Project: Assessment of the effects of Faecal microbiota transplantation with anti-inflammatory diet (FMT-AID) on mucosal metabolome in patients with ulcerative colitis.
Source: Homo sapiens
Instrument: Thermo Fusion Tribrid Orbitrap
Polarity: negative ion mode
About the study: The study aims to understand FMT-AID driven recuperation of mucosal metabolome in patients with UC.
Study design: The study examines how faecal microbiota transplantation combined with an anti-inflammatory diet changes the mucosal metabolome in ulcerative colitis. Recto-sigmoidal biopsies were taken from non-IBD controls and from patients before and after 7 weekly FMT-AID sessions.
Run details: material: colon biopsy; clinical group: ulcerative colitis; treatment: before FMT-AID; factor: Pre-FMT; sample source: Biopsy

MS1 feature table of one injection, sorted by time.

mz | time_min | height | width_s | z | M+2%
150.9828 | 12.40 | 2.5e4 | 41 | - | -
94.9249 | 12.40 | 1.6e4 | 62 | - | -
253.9188 | 12.40 | 1.6e4 | 66 | - | -
226.9963 | 12.40 | 1.5e4 | 69 | - | -
351.9051 | 12.40 | 1.4e4 | 53 | - | -
329.8491 | 12.40 | 1.2e4 | 39 | - | -
339.8780 | 12.40 | 1.2e4 | 44 | - | -
331.8463 | 12.40 | 8.4e3 | 20 | - | -
91.0129 | 12.43 | 3.7e4 | 18 | - | -
121.9439 | 12.43 | 2.9e4 | 80 | - | -
438.5667 | 12.43 | 1.7e4 | 52 | - | -
370.8868 | 12.43 | 1.2e4 | 57 | - | -
177.9030 | 12.43 | 9.2e3 | 25 | - | -
159.9792 | 12.43 | 6.8e3 | 11 | - | -
193.9519 | 12.46 | 2.3e4 | 64 | - | -
289.9341 | 12.46 | 1.6e4 | 62 | - | -
233.8611 | 12.46 | 1.4e4 | 43 | - | -
131.9513 | 12.46 | 1.0e4 | 36 | - | -
346.0559 | 12.46 | 8.1e3 | 23 | - | -
114.0559 | 12.46 | 7.4e3 | 60 | - | -
176.8841 | 12.46 | 7.0e3 | 46 | - | -
357.9218 | 12.46 | 6.8e3 | 30 | - | -
181.9174 | 12.46 | 6.2e3 | 14 | - | -
222.9503 | 12.49 | 2.0e4 | 55 | - | -
221.0104 | 12.49 | 1.9e4 | 57 | - | -
112.9989 | 12.49 | 1.7e4 | 28 | - | -
271.9295 | 12.49 | 1.5e4 | 53 | - | -
279.8667 | 12.49 | 1.3e4 | 41 | - | -
112.9878 | 12.49 | 1.2e4 | 32 | - | -
349.9068 | 12.49 | 1.0e4 | 48 | - | -
153.0192 | 12.49 | 7.5e3 | 12 | - | -
236.8578 | 12.49 | 6.6e3 | 23 | - | -
197.0222 | 12.49 | 6.1e3 | 16 | - | -
219.9516 | 12.52 | 2.7e4 | 53 | - | -
317.8305 | 12.52 | 2.3e4 | 59 | - | -
203.8863 | 12.52 | 2.0e4 | 37 | - | -
136.8629 | 12.52 | 1.6e4 | 25 | - | -
458.0778 | 12.52 | 1.3e4 | 57 | - | -
154.8984 | 12.52 | 1.2e4 | 64 | - | -
126.8809 | 12.52 | 1.0e4 | 50 | - | -
168.9907 | 12.52 | 7.7e3 | 20 | - | -
289.8955 | 12.52 | 7.2e3 | 21 | - | -
211.9180 | 12.55 | 5.5e4 | 53 | - | -
166.9243 | 12.55 | 5.5e4 | 89 | - | -
163.8973 | 12.55 | 4.7e4 | 71 | - | -
136.9644 | 12.55 | 1.9e4 | 62 | - | -
279.8568 | 12.55 | 1.6e4 | 62 | - | -
213.8798 | 12.55 | 1.0e4 | 43 | - | -
143.9349 | 12.55 | 8.3e3 | 20 | - | -
164.8975 | 12.55 | 7.0e3 | 12 | - | -
136.8916 | 12.58 | 3.5e4 | 68 | - | -
201.8892 | 12.58 | 2.7e4 | 43 | - | -
547.9575 | 12.58 | 2.1e4 | 28 | - | -
135.8946 | 12.58 | 1.4e4 | 75 | - | -
164.8361 | 12.58 | 1.1e4 | 57 | - | -
171.0430 | 12.58 | 8.4e3 | 34 | - | -
784.1506 | 12.58 | 8.3e3 | 14 | - | -
261.9395 | 12.58 | 7.8e3 | 43 | - | -
290.8736 | 12.58 | 7.8e3 | 28 | - | -
182.0458 | 12.58 | 7.4e3 | 23 | - | -
73.0293 | 12.58 | 6.7e3 | 12 | - | -
168.0301 | 12.58 | 6.0e3 | 14 | - | -
197.9633 | 12.58 | 5.8e3 | 16 | - | -
92.9278 | 12.61 | 3.0e4 | 60 | - | -
177.9569 | 12.61 | 3.0e4 | 75 | - | -
213.9151 | 12.61 | 1.9e4 | 52 | - | -
271.8350 | 12.61 | 8.6e3 | 23 | - | -
305.0183 | 12.61 | 8.3e3 | 18 | - | -
182.8966 | 12.61 | 8.1e3 | 46 | - | -
109.0293 | 12.61 | 7.2e3 | 16 | - | -
267.8481 | 12.64 | 5.1e4 | 57 | - | -
315.8335 | 12.64 | 3.2e4 | 62 | - | -
138.9801 | 12.64 | 2.0e4 | 84 | - | -
165.8943 | 12.64 | 1.6e4 | 75 | - | -
324.5294 | 12.64 | 1.5e4 | 37 | - | -
171.8317 | 12.64 | 1.3e4 | 12 | - | -
269.8380 | 12.64 | 8.0e3 | 21 | - | -
157.8629 | 12.64 | 7.7e3 | 25 | - | -
146.9829 | 12.64 | 7.5e3 | 68 | - | -
439.8886 | 12.64 | 7.4e3 | 16 | - | -
137.8990 | 12.64 | 6.7e3 | 12 | - | -
132.9000 | 12.64 | 6.6e3 | 11 | - | -
219.8454 | 12.66 | 6.1e4 | 59 | - | -
257.8193 | 12.66 | 5.7e4 | 48 | - | -
119.9074 | 12.66 | 3.0e4 | 73 | - | -
91.0060 | 12.66 | 1.9e4 | 7 | - | -
229.0120 | 12.66 | 8.9e3 | 43 | - | -
174.9263 | 12.66 | 8.1e3 | 32 | - | -
375.8444 | 12.66 | 8.0e3 | 37 | - | -
336.8561 | 12.66 | 7.3e3 | 14 | - | -
185.9161 | 12.66 | 7.3e3 | 36 | - | -
94.9805 | 12.66 | 7.3e3 | 16 | - | -
91.0129 | 12.69 | 5.0e4 | 20 | - | -
207.8368 | 12.69 | 4.4e4 | 48 | - | -
205.8397 | 12.69 | 4.2e4 | 50 | - | -
90.9946 | 12.69 | 3.5e4 | 11 | - | -
116.9421 | 12.69 | 1.4e4 | 84 | - | -
187.8738 | 12.69 | 1.2e4 | 64 | - | -
281.8544 | 12.69 | 9.0e3 | 52 | - | -
265.8510 | 12.72 | 7.4e4 | 59 | - | -
255.8222 | 12.72 | 5.7e4 | 43 | - | -
169.8334 | 12.72 | 3.5e4 | 41 | - | -
160.8419 | 12.72 | 3.2e4 | 55 | - | -
180.8996 | 12.72 | 2.2e4 | 78 | - | -
325.5372 | 12.72 | 2.0e4 | 59 | - | -
172.8679 | 12.72 | 1.2e4 | 68 | - | -
90.9082 | 12.72 | 5.4e3 | 9 | - | -
132.8677 | 12.75 | 8.1e4 | 68 | - | -
221.8425 | 12.75 | 4.2e4 | 53 | - | -
167.8366 | 12.75 | 3.7e4 | 46 | - | -
146.9232 | 12.75 | 3.0e4 | 14 | - | -
134.8659 | 12.75 | 2.9e4 | 71 | - | -
259.8164 | 12.75 | 2.0e4 | 50 | - | -
125.8730 | 12.75 | 1.7e4 | 61 | - | -
170.8708 | 12.75 | 1.7e4 | 84 | - | -
209.8338 | 12.75 | 1.6e4 | 39 | - | -
281.8636 | 12.75 | 1.1e4 | 48 | - | -
361.8723 | 12.75 | 8.2e3 | 37 | - | -
219.8627 | 12.75 | 8.1e3 | 41 | - | -
339.9169 | 12.75 | 6.7e3 | 14 | - | -
466.0752 | 12.78 | 9.7e3 | 30 | - | -
215.8685 | 12.81 | 6.2e4 | 57 | - | -
217.8656 | 12.81 | 4.6e4 | 55 | - | -
90.9938 | 12.81 | 4.5e4 | 20 | - | -
134.8647 | 12.81 | 4.4e4 | 73 | - | -
231.8807 | 12.81 | 9.9e3 | 44 | - | -
269.8452 | 12.81 | 9.8e3 | 55 | - | -
652.0815 | 12.81 | 7.3e3 | 44 | - | -
174.8871 | 12.84 | 2.2e4 | 71 | - | -
136.8630 | 12.84 | 2.1e4 | 27 | - | -
153.8685 | 12.84 | 1.4e4 | 51 | - | -
197.8080 | 12.84 | 1.2e4 | 39 | - | -
155.8655 | 12.84 | 1.2e4 | 46 | - | -
127.8701 | 12.84 | 1.2e4 | 51 | - | -
195.8109 | 12.84 | 1.1e4 | 41 | - | -
121.9044 | 12.84 | 1.1e4 | 66 | - | -
223.8489 | 12.84 | 8.6e3 | 28 | - | -
162.8390 | 12.87 | 3.1e4 | 61 | - | -
112.9989 | 12.87 | 2.0e4 | 16 | - | -
489.5716 | 12.87 | 1.3e4 | 20 | - | -
185.8750 | 12.87 | 1.2e4 | 44 | - | -
89.0258 | 12.87 | 1.1e4 | 14 | - | -
207.0147 | 12.87 | 9.0e3 | 55 | - | -
297.8618 | 12.87 | 7.5e3 | 52 | - | -
100.0038 | 12.87 | 5.6e3 | 9 | - | -
91.0131 | 12.90 | 4.1e4 | 9 | - | -
628.0567 | 12.90 | 9.5e3 | 77 | - | -
189.8707 | 12.90 | 9.3e3 | 53 | - | -
393.8498 | 12.90 | 8.6e3 | 55 | - | -
85.0293 | 12.93 | 8.3e3 | 50 | - | -
272.9673 | 12.93 | 7.3e3 | 16 | - | -
79.9571 | 12.96 | 6.2e3 | 27 | - | -
183.0663 | 12.96 | 5.8e3 | 20 | - | -
171.8318 | 12.99 | 9.5e3 | 12 | - | -
205.0871 | 12.99 | 6.5e3 | 9 | - | -
201.1133 | 12.99 | 5.9e3 | 23 | - | -
89.0253 | 13.02 | 1.6e4 | 30 | - | -
338.8745 | 13.02 | 5.9e3 | 16 | - | -
478.0578 | 13.02 | 5.5e3 | 18 | - | -
146.9323 | 13.02 | 5.5e3 | 11 | - | -
327.8593 | 13.05 | 1.6e4 | 77 | - | -
136.8630 | 13.05 | 1.5e4 | 27 | - | -
172.0615 | 13.05 | 6.8e3 | 16 | - | -
388.8742 | 13.05 | 6.7e3 | 16 | - | -
379.8208 | 13.08 | 7.7e3 | 16 | - | -
174.8290 | 13.08 | 7.0e3 | 12 | - | -
158.9409 | 13.08 | 5.3e3 | 14 | - | -
112.9990 | 13.11 | 1.9e4 | 16 | - | -
273.0020 | 13.11 | 5.5e3 | 16 | - | -
535.0374 | 13.14 | 7.1e3 | 38 | - | -
89.0333 | 13.17 | 1.1e4 | 77 | - | -
627.1228 | 13.17 | 1.0e4 | 52 | - | -
137.8989 | 13.17 | 9.9e3 | 34 | - | -
287.9056 | 13.17 | 7.4e3 | 34 | - | -
197.0819 | 13.17 | 5.2e3 | 14 | - | -
91.0129 | 13.20 | 4.1e4 | 21 | - | -
229.0120 | 13.20 | 7.6e3 | 41 | - | -
154.9748 | 13.23 | 1.6e4 | 27 | - | -
174.9604 | 13.26 | 8.0e3 | 22 | - | -
166.0590 | 13.26 | 5.7e3 | 20 | - | -
272.9674 | 13.29 | 6.3e3 | 13 | - | -
184.9856 | 13.29 | 5.8e3 | 22 | - | -
132.0123 | 13.32 | 8.0e3 | 13 | - | -
112.9990 | 13.35 | 2.3e4 | 22 | - | -
375.8441 | 13.35 | 7.4e3 | 15 | - | -
162.0488 | 13.35 | 7.4e3 | 36 | - | -
238.8707 | 13.35 | 4.8e3 | 18 | - | -
91.0129 | 13.38 | 4.4e4 | 20 | - | -
109.0293 | 13.38 | 7.3e3 | 13 | - | -
89.0252 | 13.41 | 2.1e4 | 20 | - | -
324.8822 | 13.41 | 6.0e3 | 23 | - | -
165.0192 | 13.41 | 5.3e3 | 22 | - | -
213.1133 | 13.41 | 4.9e3 | 27 | - | -
154.9749 | 13.44 | 2.2e4 | 13 | - | -
112.9990 | 13.47 | 2.1e4 | 18 | - | -
333.8957 | 13.47 | 6.0e3 | 15 | - | -
146.9232 | 13.50 | 2.9e4 | 45 | - | -
90.9951 | 13.56 | 1.7e4 | 14 | - | -
91.0055 | 13.59 | 5.5e4 | 9 | - | -
453.8555 | 13.59 | 5.8e3 | 16 | - | -
91.0127 | 13.62 | 4.0e4 | 23 | - | -
194.0459 | 13.62 | 6.4e3 | 36 | - | -
489.8295 | 13.62 | 5.6e3 | 14 | - | -
187.9418 | 13.62 | 5.3e3 | 30 | - | -
172.9578 | 13.65 | 7.8e3 | 22 | - | -
301.9184 | 13.65 | 4.6e3 | 11 | - | -
418.0972 | 13.68 | 5.5e3 | 11 | - | -
146.0246 | 13.68 | 5.5e3 | 16 | - | -
333.8957 | 13.71 | 6.3e3 | 14 | - | -
165.8943 | 13.73 | 7.2e3 | 12 | - | -
153.0556 | 13.73 | 5.6e3 | 21 | - | -
183.0662 | 13.76 | 6.9e3 | 32 | - | -
112.9875 | 13.79 | 1.4e4 | 23 | - | -
379.8210 | 13.79 | 6.8e3 | 20 | - | -
84.9905 | 13.85 | 5.7e3 | 16 | - | -
